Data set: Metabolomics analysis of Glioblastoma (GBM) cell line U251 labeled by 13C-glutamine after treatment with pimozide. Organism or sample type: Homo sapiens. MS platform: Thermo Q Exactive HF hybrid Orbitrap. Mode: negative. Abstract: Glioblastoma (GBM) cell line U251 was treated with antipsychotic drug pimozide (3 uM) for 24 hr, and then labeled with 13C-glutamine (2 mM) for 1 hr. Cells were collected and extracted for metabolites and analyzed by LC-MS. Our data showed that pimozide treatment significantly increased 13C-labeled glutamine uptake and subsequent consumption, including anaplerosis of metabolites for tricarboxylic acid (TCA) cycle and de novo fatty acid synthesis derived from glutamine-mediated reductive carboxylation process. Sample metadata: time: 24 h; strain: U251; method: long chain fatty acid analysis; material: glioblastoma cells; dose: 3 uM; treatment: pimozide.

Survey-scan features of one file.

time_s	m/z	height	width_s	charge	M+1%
886	291.210	1.9e5	3	-	-
886	399.165	1.4e5	2	-	-
886	201.077	1.3e5	25	-	-
886	347.226	4.0e5	10	-	-
886	461.362	1.4e5	2	-	-
886	405.174	1.3e5	3	-	-
886	273.098	1.3e5	3	-	-
886	254.090	1.1e5	3	-	-
886	374.132	3.9e5	4	-	-
886	358.161	1.4e5	2	-	-
886	628.420	1.6e5	1	-	-
886	376.130	1.6e5	2	-	-
887	506.325	1.6e5	5	-	-
887	585.365	4.3e5	3	1	39
887	506.362	1.7e5	4	-	-
887	345.155	9.5e4	10	-	-
887	727.446	1.1e5	1	-	-
887	241.109	9.8e4	11	-	-
887	313.239	1.7e5	3	-	-
887	321.241	1.4e5	2	-	-
887	284.999	1.1e5	1	-	-
887	340.211	1.1e5	2	-	-
888	319.002	1.1e5	15	-	-
888	524.300	9.9e4	23	-	-
888	323.014	1.8e5	193	-	-
888	405.018	9.6e4	20	-	-
888	434.980	1.0e5	6	-	-
888	307.256	1.9e5	4	-	-
889	417.179	1.3e5	13	1	18
889	677.369	1.8e5	5	-	-
890	627.353	1.3e5	5	-	-
890	468.231	8.9e4	7	1	35
890	485.348	1.2e5	3	1	37
891	477.322	1.8e5	3	1	28
891	598.551	1.8e5	5	1	24
891	491.338	1.3e5	3	1	30
891	465.369	9.3e4	3	1	28
892	597.547	4.2e5	5	-	-
892	467.229	2.4e5	7	-	-
892	411.252	1.6e5	3	1	25
893	397.235	2.2e5	3	1	28
893	283.265	9.4e4	18	-	-
893	441.232	4.7e5	4	1	31
893	377.283	4.5e5	4	1	24
893	402.302	3.0e5	3	1	37
893	429.175	2.4e5	3	1	34
893	415.307	1.3e5	3	1	22
893	234.976	1.2e5	19	-	-
893	424.229	1.0e5	5	1	30
893	691.609	9.0e4	4	1	46
893	429.323	9.7e4	3	-	-
893	698.394	1.2e5	2	-	-
893	403.334	8.5e4	5	-	-
893	196.026	1.7e5	7	-	-
893	467.375	1.3e5	3	1	37
894	242.177	5.6e5	3	1	15
894	299.260	4.1e5	3	-	-
894	691.401	3.5e5	2	1	45
894	718.420	2.4e5	2	1	43
894	701.430	2.0e5	3	1	49
894	471.275	1.2e5	3	1	34
894	610.192	1.1e5	2	1	28
896	355.286	4.3e5	5	1	24
896	578.347	2.6e5	15	1	32
897	485.349	1.0e5	3	1	32
898	293.249	5.5e5	3	1	21
898	650.442	2.6e5	3	1	40
898	368.318	1.6e5	3	1	25
898	664.457	1.3e5	3	1	40
899	536.372	1.5e5	3	-	-
899	341.270	6.8e5	3	1	23
899	491.338	9.1e4	3	1	33
899	477.323	1.4e5	3	1	30
902	624.427	3.1e5	3	1	33
902	638.442	1.5e5	3	1	37
902	335.226	1.8e5	8	-	-
902	439.322	2.7e5	3	-	-
902	441.329	1.5e5	3	-	-
902	440.326	1.4e5	3	-	-
902	442.332	1.1e5	3	-	-
902	417.323	5.5e5	3	-	-
902	443.336	9.6e4	3	-	-
903	485.349	2.5e5	3	1	31
903	418.326	1.5e5	3	-	-
903	375.292	9.3e4	3	1	34
904	317.249	2.2e5	3	1	25
904	351.290	1.7e5	3	1	24
905	309.262	2.2e5	3	-	-
905	455.239	1.3e5	3	1	31
905	311.270	9.0e4	3	-	-
905	351.254	4.2e5	3	1	25
905	406.177	1.5e5	3	1	36
905	633.488	2.7e5	2	1	47
905	441.223	8.7e4	3	-	-
905	445.167	1.5e5	3	-	-
905	341.224	1.1e5	3	-	-
905	387.252	6.6e5	3	1	25
905	405.175	4.3e5	3	-	-
905	645.548	3.8e5	3	1	43
905	308.258	3.1e5	3	-	-
905	383.319	2.1e5	3	1	29
905	390.227	9.8e4	3	-	-
906	382.296	1.6e5	4	-	-
906	609.488	1.4e5	2	1	40
907	587.504	3.4e5	3	1	44
907	376.271	9.6e4	4	-	-
907	377.264	1.2e5	4	-	-
907	439.217	8.9e4	4	-	-
907	411.348	3.4e5	3	1	29
907	375.267	3.4e5	6	-	-
907	469.346	8.8e4	2	-	-
908	465.212	1.6e5	5	1	31
908	443.294	3.1e5	3	1	37
908	689.575	4.0e5	3	1	50
908	468.342	2.5e5	3	-	-
908	445.292	1.2e5	3	-	-
908	365.253	6.6e5	3	1	24
908	450.322	1.3e5	3	-	-
909	666.061	1.8e5	7	1	62
909	417.223	8.7e4	1	-	-
909	489.277	2.2e5	5	-	-
909	439.379	1.5e5	4	-	-
909	383.259	5.5e5	3	1	32
909	366.227	1.4e5	5	-	-
909	421.167	1.2e5	4	-	-
910	467.229	9.7e4	1	-	-
910	329.260	2.6e5	5	-	-
910	273.017	1.7e5	151	-	-
910	537.488	1.6e5	6	-	-
910	289.276	1.5e5	5	-	-
910	318.228	1.1e5	2	-	-
910	341.270	9.7e4	5	-	-
910	679.448	1.7e5	4	-	-
910	347.258	1.1e5	1	-	-
910	309.171	9.2e4	2	-	-
910	324.255	4.8e5	4	-	-
910	317.226	4.0e5	3	-	-
910	646.428	3.5e5	3	1	47
910	431.240	2.3e5	7	1	17
910	379.180	2.3e5	3	-	-
910	209.005	1.8e5	118	-	-
910	653.474	1.2e5	4	-	-
910	345.155	1.1e5	1	-	-
911	287.269	3.9e5	5	-	-
911	383.177	3.2e5	3	-	-
911	400.148	2.2e5	3	-	-
911	739.407	2.2e5	5	1	32
911	567.518	1.8e5	3	-	-
911	269.004	1.1e5	1	-	-
911	561.379	1.0e5	2	-	-
911	680.451	1.0e5	3	-	-
911	255.088	8.9e4	2	-	-
911	667.491	2.1e5	4	1	45
911	551.504	1.6e5	3	1	28
911	319.223	1.4e5	1	-	-
911	402.148	8.6e4	2	-	-
911	364.255	5.9e5	5	-	-
911	325.258	1.3e5	3	-	-
911	441.275	1.1e5	3	-	-
912	273.134	9.9e4	1	-	-
912	562.389	5.6e5	3	-	-
912	445.254	1.7e5	7	-	-
912	517.283	1.5e5	1	-	-
912	543.281	1.3e5	1	1	29
912	377.238	1.0e5	3	-	-
912	700.459	9.6e4	2	1	34
912	299.015	9.6e4	6	-	-
912	303.008	9.4e4	62	-	-
912	307.264	1.4e5	1	-	-
912	293.176	1.3e5	11	-	-
912	763.407	1.0e5	3	-	-
912	457.210	1.1e5	3	-	-
912	479.385	1.8e5	3	-	-
912	245.103	1.1e5	10	-	-
912	455.332	3.1e5	3	1	31
913	480.354	2.4e5	3	1	34
913	337.276	9.0e4	2	-	-
913	613.397	1.4e5	3	-	-
913	454.339	2.6e5	3	-	-
913	460.365	5.8e5	3	1	31
913	255.026	9.1e4	29	-	-
913	301.011	8.7e4	24	-	-
913	262.226	1.2e5	7	-	-
913	563.398	1.0e5	1	-	-
913	264.992	9.8e4	60	-	-
914	289.011	8.8e4	82	-	-
914	443.195	8.8e4	4	-	-
914	405.019	8.6e4	59	-	-
914	261.223	5.3e5	11	-	-
914	722.372	1.6e5	3	-	-
915	393.278	5.8e5	3	1	25
915	400.307	4.4e5	3	1	30
916	635.504	1.1e5	3	-	-
916	405.313	2.1e5	3	-	-
916	499.364	1.9e5	3	1	31
916	562.417	9.9e4	1	-	-
916	613.521	2.0e5	3	1	45
916	691.506	7.2e5	4	1	39
916	705.521	4.0e5	4	1	43
916	689.575	3.9e5	2	1	49
